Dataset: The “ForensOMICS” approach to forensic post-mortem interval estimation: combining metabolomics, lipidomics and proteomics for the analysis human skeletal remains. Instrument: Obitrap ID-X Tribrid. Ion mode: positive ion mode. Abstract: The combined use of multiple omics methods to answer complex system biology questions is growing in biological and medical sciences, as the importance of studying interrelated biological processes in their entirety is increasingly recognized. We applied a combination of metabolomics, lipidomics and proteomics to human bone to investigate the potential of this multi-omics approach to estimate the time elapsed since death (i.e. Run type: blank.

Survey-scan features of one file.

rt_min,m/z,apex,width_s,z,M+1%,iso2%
6.60,887.609,3.5e5,2,-,-,-
6.60,946.655,2.6e5,3,-,-,-
6.60,989.677,2.1e5,6,-,-,-
6.60,575.413,2.2e5,4,-,-,-
6.60,718.527,2.2e5,2,-,-,-
6.61,1125.827,4.6e5,7,-,-,-
6.61,646.971,3.6e5,3,-,-,-
6.61,651.791,3.0e5,3,-,-,-
6.61,673.999,2.6e5,2,-,-,-
6.61,696.012,2.5e5,2,-,-,-
6.61,463.344,2.5e5,9,-,-,-
6.61,607.458,2.4e5,4,-,-,-
6.61,835.619,2.4e5,13,-,-,-
6.61,630.475,2.4e5,4,-,-,-
6.61,793.566,1.9e5,4,-,-,-
6.61,587.423,1.7e5,7,-,-,-
6.61,514.393,1.7e5,11,-,-,-
6.61,784.064,1.8e5,3,-,-,-
6.62,656.455,2.5e5,5,-,-,-
6.63,823.075,2.1e5,6,-,-,-
6.64,695.148,1.8e5,9,-,-,-
6.64,524.709,4.4e5,2,-,-,-
6.64,888.612,2.2e5,3,-,-,-
6.64,487.361,2.1e5,3,-,-,-
6.64,531.387,2.0e5,9,-,-,-
6.65,837.090,3.5e5,3,-,-,-
6.65,651.485,2.8e5,2,-,-,-
6.65,686.541,2.1e5,6,-,-,-
6.66,627.770,2.0e5,4,-,-,-
6.67,671.463,1.9e5,4,-,-,-
6.67,681.141,1.9e5,8,-,-,-
6.74,504.702,2.1e5,2,-,-,-
6.75,730.531,1.9e5,3,-,-,-
6.75,1140.818,3.8e5,7,-,-,-
6.75,627.436,3.3e5,4,-,-,-
6.75,729.592,2.8e5,5,-,-,-
6.75,531.387,2.1e5,5,-,-,-
6.75,1229.874,1.9e5,3,-,-,-
6.76,837.090,3.9e5,5,-,-,-
6.76,651.484,3.6e5,1,-,-,-
6.76,718.025,3.2e5,2,-,-,-
6.76,866.599,2.9e5,6,-,-,-
6.76,564.072,2.8e5,7,-,-,-
6.76,555.466,2.7e5,2,-,-,-
6.76,695.482,2.7e5,3,-,-,-
6.76,602.944,2.6e5,4,-,-,-
6.76,552.484,2.5e5,2,-,-,-
6.76,487.362,2.5e5,3,-,-,-
6.76,903.129,2.5e5,7,-,-,-
6.76,931.635,2.4e5,6,-,-,-
6.76,550.921,2.2e5,2,-,-,-
6.76,613.431,2.0e5,1,-,-,-
6.76,745.587,1.9e5,5,-,-,-
6.76,966.692,1.8e5,1,-,-,-
6.76,968.667,1.7e5,6,-,-,-
6.76,599.492,1.7e5,4,-,-,-
6.76,391.343,2.3e5,4,-,-,-
6.76,762.051,1.9e5,5,-,-,-
6.76,608.098,1.9e5,2,-,-,-
6.77,881.117,1.7e5,5,-,-,-
6.77,598.086,4.1e5,4,-,-,-
6.78,578.413,5.4e5,6,-,-,-
6.78,832.635,5.2e5,6,-,-,-
6.78,586.440,4.4e5,4,1,42,-
6.78,946.654,2.1e5,4,-,-,-
6.78,793.565,2.0e5,3,-,-,-
6.78,575.413,2.0e5,6,-,-,-
6.78,652.450,4.7e5,4,1,50,-
6.78,583.745,2.2e5,4,-,-,-
6.79,762.052,2.1e5,3,-,-,-
6.80,835.618,2.5e5,4,-,-,-
6.80,1126.830,1.8e5,4,-,-,-
6.80,608.099,2.4e5,2,-,-,-
6.80,749.540,2.1e5,1,-,-,-
6.81,563.738,5.5e5,3,-,-,-
6.81,422.349,4.3e5,7,-,-,-
6.81,637.115,3.8e5,2,-,-,-
6.81,392.338,3.8e5,6,-,-,-
6.81,506.393,3.7e5,6,-,-,-
6.81,695.148,2.7e5,4,-,-,-
6.81,394.317,2.6e5,2,-,-,-
6.81,569.069,2.4e5,8,-,-,-
6.81,630.475,2.4e5,7,-,-,-
6.81,806.077,2.4e5,3,-,-,-
6.81,771.553,1.8e5,5,-,-,-
6.82,629.973,2.2e5,4,-,-,-
6.82,924.641,3.5e5,4,-,-,-
6.82,665.797,3.3e5,4,-,-,-
6.82,779.049,2.9e5,7,-,-,-
6.82,695.481,2.5e5,1,-,-,-
6.82,656.454,2.2e5,3,-,-,-
6.82,950.725,2.1e5,8,-,-,-
6.82,577.414,1.7e5,7,-,-,-
6.82,828.089,1.7e5,2,-,-,-
6.84,695.511,2.9e5,5,-,-,-
6.84,848.631,2.0e5,2,-,-,-
6.85,597.751,3.8e5,2,-,-,-
6.85,637.115,3.3e5,4,-,-,-
6.85,651.986,2.3e5,2,-,-,-
6.85,494.406,1.9e5,2,-,-,-
